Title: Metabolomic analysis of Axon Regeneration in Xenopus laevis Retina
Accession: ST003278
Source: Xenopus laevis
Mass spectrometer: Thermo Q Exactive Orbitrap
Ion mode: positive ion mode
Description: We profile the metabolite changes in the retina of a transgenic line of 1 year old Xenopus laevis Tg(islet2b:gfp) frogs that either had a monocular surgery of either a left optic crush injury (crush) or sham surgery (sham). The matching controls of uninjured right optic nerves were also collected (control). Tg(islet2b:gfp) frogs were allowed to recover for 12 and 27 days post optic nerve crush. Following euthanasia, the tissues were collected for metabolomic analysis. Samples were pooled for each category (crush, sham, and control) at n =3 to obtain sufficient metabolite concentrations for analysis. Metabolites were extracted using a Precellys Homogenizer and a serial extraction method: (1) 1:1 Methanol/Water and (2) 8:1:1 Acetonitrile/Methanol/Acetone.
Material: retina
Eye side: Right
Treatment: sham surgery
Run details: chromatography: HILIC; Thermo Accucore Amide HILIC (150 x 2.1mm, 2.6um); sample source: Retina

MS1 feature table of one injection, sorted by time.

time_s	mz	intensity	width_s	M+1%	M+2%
186	600.9203	1.1e5	4	-	-
186	514.3147	1.0e5	10	-	-
186	614.9361	1.0e5	8	-	-
186	158.1172	9.1e4	27	-	-
186	557.9148	9.0e4	8	-	-
186	172.1327	8.6e4	32	-	-
186	506.3229	7.5e4	6	-	-
187	124.0867	2.1e5	4	-	-
187	295.0873	1.9e5	23	-	-
187	356.2782	1.3e5	21	-	-
187	226.1278	1.1e5	15	-	-
187	327.2996	9.2e4	42	-	-
188	93.1691	6.8e4	15	-	-
189	233.1740	3.9e5	119	-	-
189	136.0615	2.7e5	44	-	-
189	277.1132	1.8e5	9	-	-
189	700.4185	9.2e4	17	-	-
189	457.2927	8.3e4	28	-	-
190	154.0718	8.6e5	4	-	-
190	215.1248	1.3e5	17	-	-
190	775.5444	1.1e5	26	-	-
190	217.1540	1.1e5	22	-	-
190	291.2154	1.1e5	22	-	-
190	299.2684	9.4e4	22	-	-
190	418.2703	7.3e4	19	-	-
191	288.2887	8.4e5	19	-	-
191	346.3092	8.4e5	7	22	-
191	368.4239	8.3e5	12	34	-
191	299.3127	7.0e5	7	-	-
191	118.0862	6.5e5	21	-	-
191	354.4081	6.1e5	12	26	-
191	300.2887	6.1e5	16	18	-
191	312.3614	5.9e5	19	28	-
191	282.3147	5.3e5	6	-	-
191	132.1017	4.9e5	13	-	-
191	220.2053	4.8e5	17	14	-
191	111.0553	4.7e5	20	-	-
191	314.3043	4.5e5	13	-	-
191	348.3249	4.2e5	22	-	-
191	318.2781	3.6e5	7	-	-
